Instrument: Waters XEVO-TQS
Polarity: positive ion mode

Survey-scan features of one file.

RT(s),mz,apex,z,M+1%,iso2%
199,833.871,3.7e7,-,-,-
199,760.137,3.5e7,-,-,-
199,609.469,3.5e7,-,-,-
202,304.036,1.3e8,-,-,-
202,609.789,4.3e7,-,-,-
202,685.123,4.3e7,-,-,-
202,685.507,4.0e7,-,-,-
202,609.853,4.0e7,-,-,-
202,609.597,3.7e7,-,-,-
202,609.981,3.7e7,-,-,-
202,610.045,3.7e7,-,-,-
202,609.533,3.7e7,-,-,-
202,609.405,3.5e7,-,-,-
206,361.513,1.3e8,-,-,-
244,334.567,4.3e7,-,-,-
250,361.449,1.3e8,-,-,-
253,139.799,4.7e7,-,-,-
253,140.055,4.5e7,-,-,-
253,139.543,3.5e7,-,-,-
256,139.863,5.0e7,-,-,-
256,139.927,4.8e7,-,-,-
256,139.991,4.5e7,-,-,-
256,139.671,4.5e7,-,-,-
256,139.735,4.4e7,-,-,-
256,140.119,4.4e7,-,-,-
259,139.607,3.9e7,-,-,-
272,515.125,1.3e8,-,-,-
272,515.189,1.3e8,-,-,-
272,514.997,1.3e8,-,-,-
272,515.061,1.3e8,-,-,-
272,514.101,1.3e8,-,-,-
272,514.165,1.3e8,-,-,-
272,514.229,1.3e8,-,-,-
272,269.282,1.3e8,-,-,-
272,514.293,1.3e8,-,-,-
272,514.357,1.3e8,-,-,-
272,514.677,1.3e8,-,-,-
272,268.449,1.3e8,-,-,-
272,514.741,1.3e8,-,-,-
272,514.805,1.3e8,-,-,-
272,268.385,1.3e8,-,-,-
272,514.869,1.3e8,-,-,-
272,514.933,1.3e8,-,-,-
272,268.321,1.3e8,-,-,-
272,514.613,1.3e8,-,-,-
272,268.513,1.3e8,-,-,-
272,514.485,1.3e8,-,-,-
272,514.421,1.3e8,-,-,-
272,269.474,1.3e8,-,-,-
272,269.666,1.3e8,-,-,-
272,187.291,1.2e8,-,-,-
272,104.596,1.2e8,-,-,-
272,270.114,1.1e8,-,-,-
272,268.257,9.4e7,-,-,-
272,270.178,8.7e7,-,-,-
272,270.242,5.0e7,-,-,-
272,105.300,4.3e7,-,-,-
275,515.637,1.3e8,-,-,-
275,515.573,1.3e8,-,-,-
275,515.509,1.3e8,-,-,-
275,515.445,1.3e8,-,-,-
275,515.381,1.3e8,-,-,-
275,515.317,1.3e8,-,-,-
275,515.253,1.3e8,-,-,-
275,433.263,1.3e8,-,-,-
275,433.199,1.3e8,-,-,-
275,432.175,1.3e8,-,-,-
275,760.009,1.3e8,-,-,-
275,678.338,1.3e8,-,-,-
275,678.658,1.3e8,-,-,-
275,678.722,1.3e8,-,-,-
275,678.786,1.3e8,-,-,-
275,678.850,1.3e8,-,-,-
275,678.914,1.3e8,-,-,-
275,678.978,1.3e8,-,-,-
275,679.042,1.3e8,-,-,-
275,679.106,1.3e8,-,-,-
275,679.170,1.3e8,-,-,-
275,679.234,1.3e8,-,-,-
275,678.274,1.3e8,-,-,-
275,678.210,1.3e8,-,-,-
275,678.146,1.3e8,-,-,-
275,678.082,1.3e8,-,-,-
275,678.018,1.3e8,-,-,-
275,515.701,1.3e8,-,-,-
275,515.765,1.3e8,-,-,-
275,515.829,1.3e8,-,-,-
275,515.893,1.3e8,-,-,-
275,515.957,1.3e8,-,-,-
275,596.092,1.3e8,-,-,-
275,596.156,1.3e8,-,-,-
275,187.227,1.3e8,-,-,-
275,186.395,1.3e8,-,-,-
275,597.244,1.3e8,-,-,-
275,597.180,1.3e8,-,-,-
275,597.116,1.3e8,-,-,-
275,597.052,1.3e8,-,-,-
275,350.824,1.3e8,-,-,-
275,760.073,1.3e8,-,-,-
275,269.410,1.3e8,-,-,-
275,269.346,1.3e8,-,-,-
275,843.472,1.3e8,-,-,-
275,843.344,1.3e8,-,-,-
275,843.280,1.3e8,-,-,-
275,843.215,1.3e8,-,-,-
275,843.151,1.3e8,-,-,-
275,843.088,1.3e8,-,-,-
275,843.023,1.3e8,-,-,-
275,842.959,1.3e8,-,-,-
275,842.896,1.3e8,-,-,-
275,842.831,1.3e8,-,-,-
275,842.767,1.3e8,-,-,-
275,842.703,1.3e8,-,-,-
275,842.639,1.3e8,-,-,-
275,842.575,1.3e8,-,-,-
275,842.511,1.3e8,-,-,-
275,842.447,1.3e8,-,-,-
275,842.383,1.3e8,-,-,-
275,842.319,1.3e8,-,-,-
275,842.255,1.3e8,-,-,-
275,842.191,1.3e8,-,-,-
275,842.127,1.3e8,-,-,-
275,842.063,1.3e8,-,-,-
275,841.999,1.3e8,-,-,-
275,841.935,1.3e8,-,-,-
275,760.905,1.3e8,-,-,-
275,760.841,1.3e8,-,-,-
275,760.777,1.3e8,-,-,-
275,760.713,1.3e8,-,-,-
275,760.649,1.3e8,-,-,-
275,760.585,1.3e8,-,-,-
275,760.969,1.3e8,-,-,-
275,760.457,1.3e8,-,-,-
275,760.393,1.3e8,-,-,-
275,760.329,1.3e8,-,-,-
275,760.265,1.3e8,-,-,-
275,760.201,1.3e8,-,-,-
275,760.137,1.3e8,-,-,-
275,760.521,1.3e8,-,-,-
275,350.888,1.3e8,-,-,-
275,761.161,1.3e8,-,-,-
275,761.097,1.3e8,-,-,-
275,761.033,1.3e8,-,-,-
275,761.225,1.3e8,-,-,-
275,843.599,1.3e8,-,-,-
275,269.858,1.3e8,-,-,-
275,350.632,1.3e8,-,-,-
275,350.760,1.3e8,-,-,-
275,433.327,1.3e8,-,-,-
275,269.794,1.3e8,-,-,-
275,350.952,1.3e8,-,-,-
275,350.568,1.3e8,-,-,-
275,269.922,1.3e8,-,-,-
275,350.696,1.3e8,-,-,-
275,269.730,1.3e8,-,-,-
275,761.353,1.3e8,-,-,-
275,679.298,1.3e8,-,-,-
275,351.016,1.3e8,-,-,-
275,761.289,1.3e8,-,-,-
275,761.417,1.3e8,-,-,-
275,350.504,1.3e8,-,-,-
275,597.308,1.3e8,-,-,-
275,269.986,1.3e8,-,-,-
275,679.362,1.3e8,-,-,-
275,597.372,1.3e8,-,-,-
275,679.490,1.3e8,-,-,-
275,843.664,1.3e8,-,-,-
275,433.391,1.3e8,-,-,-
275,270.050,1.3e8,-,-,-
275,759.945,1.2e8,-,-,-
275,679.426,1.2e8,-,-,-
275,761.609,1.2e8,-,-,-
275,269.602,1.2e8,-,-,-
275,679.554,1.2e8,-,-,-
275,761.481,1.2e8,-,-,-
275,761.545,1.2e8,-,-,-
275,596.028,1.2e8,-,-,-
275,597.436,1.2e8,-,-,-
275,351.080,1.2e8,-,-,-
275,516.021,1.2e8,-,-,-
275,350.440,1.2e8,-,-,-
275,269.538,1.1e8,-,-,-
275,597.500,1.1e8,-,-,-
275,597.564,1.1e8,-,-,-
275,679.618,1.1e8,-,-,-
275,597.692,1.1e8,-,-,-
275,761.673,1.1e8,-,-,-
275,350.376,1.1e8,-,-,-
275,433.455,1.1e8,-,-,-
275,679.746,1.1e8,-,-,-
275,597.756,1.1e8,-,-,-
275,433.711,1.1e8,-,-,-
275,679.682,1.1e8,-,-,-
275,597.628,1.1e8,-,-,-
275,516.085,1.1e8,-,-,-
275,761.737,1.0e8,-,-,-
275,433.775,1.0e8,-,-,-
275,433.839,1.0e8,-,-,-
275,597.820,1.0e8,-,-,-
275,433.583,1.0e8,-,-,-
